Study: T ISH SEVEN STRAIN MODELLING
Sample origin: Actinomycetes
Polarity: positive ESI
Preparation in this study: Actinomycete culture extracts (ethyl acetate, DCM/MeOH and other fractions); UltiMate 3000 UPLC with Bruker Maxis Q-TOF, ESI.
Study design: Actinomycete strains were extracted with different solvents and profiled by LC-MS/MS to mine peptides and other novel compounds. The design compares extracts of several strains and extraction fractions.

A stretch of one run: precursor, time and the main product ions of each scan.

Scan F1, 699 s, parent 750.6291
>50%: 750.630. 15-50%: 746.601 / 747.603. <15%: 311.294 / 748.602.

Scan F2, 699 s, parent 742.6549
>50%: 309.279 / 311.294. 15-50%: 310.283. <15%: 283.265 / 312.295.

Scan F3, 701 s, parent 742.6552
>50%: 309.278 / 311.294. 15-50%: 310.284 / 312.297.

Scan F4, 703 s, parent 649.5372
>50%: 649.537. <15%: 283.264.

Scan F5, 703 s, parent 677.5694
>50%: 677.570. 15-50%: 675.559. <15%: 134.019 / 151.090 / 178.048 / 190.040 / 218.925 / 227.980 / 237.003 / 252.975 / 255.245 / 283.255 / 327.223 / 329.237 / 350.974 / 395.308 / 423.343 / 424.342 / 491.269 / 542.434 / 551.331 / 611.429 / 631.388 / 674.529 / 675.488.

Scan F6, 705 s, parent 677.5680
>50%: 675.555 / 677.569. <15%: 283.262 / 327.230.

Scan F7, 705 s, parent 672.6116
>50%: 255.234 / 283.261 / 309.276. 15-50%: 133.974 / 192.137 / 281.251 / 284.272 / 286.992 / 311.090 / 469.213 / 583.541 / 606.502. <15%: 226.949 / 256.240 / 332.979 / 365.981 / 417.263 / 562.958.

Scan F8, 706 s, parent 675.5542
>50%: 675.550. <15%: 144.984 / 227.064 / 255.234 / 280.091 / 283.266 / 285.262 / 310.292 / 329.244 / 332.966 / 341.207 / 396.983 / 419.307 / 431.322 / 452.416 / 461.397 / 464.872 / 509.019 / 529.291 / 593.969 / 609.262 / 611.487 / 652.957 / 666.780 / 673.452 / 673.540.

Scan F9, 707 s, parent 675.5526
>50%: 675.553. <15%: 283.264 / 309.277 / 310.286 / 611.498.

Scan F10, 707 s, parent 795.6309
>50%: 795.632. <15%: 115.078 / 149.033 / 183.007 / 223.135 / 231.063 / 261.127 / 269.255 / 271.251 / 298.280 / 309.279 / 311.279 / 312.294 / 341.289 / 385.022 / 394.184 / 478.978 / 608.404 / 649.560 / 660.023 / 758.100 / 791.697 / 792.636 / 793.554 / 793.645 / 793.705.

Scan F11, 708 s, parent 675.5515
>50%: 675.552. <15%: 310.280.

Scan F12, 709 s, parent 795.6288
>50%: 795.630. <15%: 125.022 / 133.979 / 142.933 / 158.986 / 176.067 / 195.102 / 221.093 / 233.025 / 236.259 / 297.283 / 312.292 / 313.206 / 358.989 / 417.188 / 482.267 / 496.941 / 654.253 / 656.369 / 706.355 / 793.661.

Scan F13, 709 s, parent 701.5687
>50%: 701.568. <15%: 119.084 / 158.976 / 167.060 / 235.135 / 257.055 / 265.102 / 284.041 / 285.265 / 309.279 / 310.281 / 311.278 / 311.315 / 347.182 / 355.058 / 383.006 / 429.030 / 490.334 / 501.358 / 523.367 / 613.400 / 622.025 / 641.589.

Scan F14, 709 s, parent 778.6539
>50%: 778.648. 15-50%: 775.644 / 776.649. <15%: 115.075 / 167.053 / 187.041 / 199.102 / 201.038 / 213.013 / 215.087 / 217.197 / 229.138 / 232.994 / 255.225 / 266.093 / 312.287 / 314.236 / 316.971 / 329.247 / 375.204 / 411.155 / 429.116 / 469.307 / 521.414 / 707.613 / 711.493 / 738.485 / 775.050.

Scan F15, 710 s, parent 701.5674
>50%: 701.569. <15%: 106.066 / 141.123 / 142.015 / 165.005 / 167.057 / 204.061 / 213.000 / 217.115 / 223.102 / 226.090 / 283.262 / 309.276 / 310.279 / 311.290 / 312.294 / 360.029 / 438.322 / 497.026 / 499.253 / 513.414 / 524.441 / 562.995 / 631.527 / 673.891 / 698.621 / 699.458 / 699.644.

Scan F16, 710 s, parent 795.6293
>50%: 795.631. 15-50%: 793.640. <15%: 109.097 / 167.068 / 169.052 / 225.042 / 291.189 / 309.262 / 351.215 / 367.200 / 385.224 / 387.129 / 390.251 / 391.183 / 508.311 / 616.369 / 729.493 / 792.599 / 792.639.

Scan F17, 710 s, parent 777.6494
>50%: 777.654. 15-50%: 775.638. <15%: 133.080 / 286.046 / 310.283 / 311.296 / 312.314 / 328.228 / 360.260 / 396.947 / 398.221 / 497.350 / 531.388 / 641.053 / 672.480 / 705.621 / 706.604 / 706.641 / 708.592 / 737.019 / 774.629 / 775.574.

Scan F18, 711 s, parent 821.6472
>50%: 821.644. 15-50%: 819.668. <15%: 167.057 / 184.891 / 199.097 / 248.044 / 257.023 / 295.257 / 298.292 / 301.117 / 373.120 / 445.231 / 507.009 / 691.389 / 756.313 / 817.694 / 819.493.

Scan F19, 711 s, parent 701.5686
>50%: 701.570. <15%: 132.106 / 165.083 / 189.009 / 193.043 / 214.993 / 227.961 / 231.063 / 268.968 / 269.071 / 269.977 / 281.243 / 282.249 / 283.261 / 307.264 / 309.274 / 311.295 / 356.057 / 380.993 / 387.171 / 419.315 / 437.319 / 460.259 / 481.543 / 567.467 / 602.590 / 639.440 / 699.460.

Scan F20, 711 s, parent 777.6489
>50%: 777.651. 15-50%: 775.643. <15%: 115.124 / 149.048 / 156.991 / 163.106 / 176.063 / 186.085 / 215.079 / 228.971 / 232.021 / 245.159 / 260.888 / 309.288 / 311.291 / 333.019 / 354.267 / 384.047 / 429.242 / 458.340 / 469.267 / 469.322 / 470.347 / 519.274 / 531.078 / 611.491 / 641.546 / 773.615.

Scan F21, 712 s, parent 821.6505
>50%: 821.652. <15%: 157.105 / 162.048 / 170.060 / 233.073 / 248.057 / 285.033 / 286.981 / 307.261 / 327.043 / 364.306 / 380.977 / 400.236 / 446.028 / 468.936 / 539.489 / 586.995 / 612.507 / 655.169 / 819.654 / 820.062.

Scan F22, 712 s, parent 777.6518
>50%: 775.639 / 777.655. <15%: 167.060 / 169.054 / 210.057 / 239.097 / 240.093 / 250.015 / 275.092 / 283.266 / 297.087 / 312.298 / 329.249 / 337.159 / 343.172 / 353.215 / 367.980 / 429.094 / 497.345 / 551.509 / 577.033 / 587.399 / 643.212 / 670.472 / 705.613 / 706.597 / 749.433 / 774.629.

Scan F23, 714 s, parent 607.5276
>50%: 607.522. <15%: 119.963 / 155.970 / 176.070 / 184.012 / 191.030 / 219.028 / 220.998 / 252.025 / 273.145 / 282.276 / 309.329 / 310.305 / 327.221 / 404.975 / 435.328 / 441.026 / 456.074 / 604.404 / 604.451 / 605.371 / 605.433 / 605.504 / 605.560.

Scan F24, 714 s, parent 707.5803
>50%: 707.576. 15-50%: 704.587. <15%: 132.986 / 161.066 / 176.067 / 203.020 / 212.066 / 269.248 / 277.144 / 283.102 / 284.269 / 295.053 / 297.291 / 309.274 / 327.076 / 339.196 / 347.221 / 381.316 / 407.001 / 469.269 / 495.268 / 496.257 / 514.962 / 551.322 / 552.353 / 703.586 / 705.501 / 705.597.

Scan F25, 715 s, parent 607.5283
>50%: 607.528. <15%: 110.103 / 181.051 / 189.040 / 225.095 / 226.948 / 243.098 / 281.296 / 282.276 / 293.174 / 296.301 / 299.305 / 301.140 / 324.282 / 329.245 / 369.013 / 510.235 / 521.353 / 605.387 / 605.447 / 605.517.

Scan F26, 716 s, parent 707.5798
>50%: 707.579. <15%: 151.072 / 168.999 / 173.025 / 245.076 / 259.113 / 283.259 / 295.039 / 297.285 / 299.926 / 339.185 / 423.343 / 434.028 / 495.276 / 496.273 / 551.324 / 585.286 / 590.620 / 663.451 / 665.002 / 703.575 / 704.600 / 705.599.

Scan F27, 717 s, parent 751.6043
>50%: 751.606. 15-50%: 749.627. <15%: 165.086 / 167.056 / 184.980 / 185.124 / 226.950 / 239.102 / 269.259 / 270.252 / 311.295 / 327.222 / 328.226 / 352.206 / 377.187 / 437.328 / 448.153 / 454.223 / 493.005 / 495.260 / 508.444 / 579.333 / 579.372 / 584.520 / 699.279 / 705.496 / 724.347 / 748.665.

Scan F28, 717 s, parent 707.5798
>50%: 707.586. <15%: 172.034 / 174.986 / 177.066 / 187.115 / 222.982 / 237.114 / 257.085 / 281.169 / 293.201 / 296.861 / 298.293 / 316.983 / 357.212 / 413.212 / 423.286 / 448.335 / 515.521 / 571.496 / 607.391 / 608.406 / 693.502 / 702.542 / 703.581 / 704.602 / 705.426 / 705.511 / 705.611.

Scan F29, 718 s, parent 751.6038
>50%: 751.604. 15-50%: 749.625. <15%: 113.060 / 133.974 / 167.060 / 187.029 / 223.085 / 239.096 / 267.142 / 269.244 / 280.992 / 302.189 / 328.225 / 328.992 / 344.976 / 351.212 / 353.227 / 359.025 / 437.197 / 451.354 / 453.220 / 493.000 / 496.370 / 503.138 / 589.446 / 705.506 / 747.598 / 748.596.

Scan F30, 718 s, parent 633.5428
>50%: 633.541. <15%: 176.070 / 189.054 / 191.031 / 209.074 / 222.977 / 226.956 / 251.083 / 255.065 / 264.981 / 289.112 / 295.005 / 363.936 / 496.356 / 523.038 / 529.561 / 540.976 / 631.421 / 631.465 / 631.527.
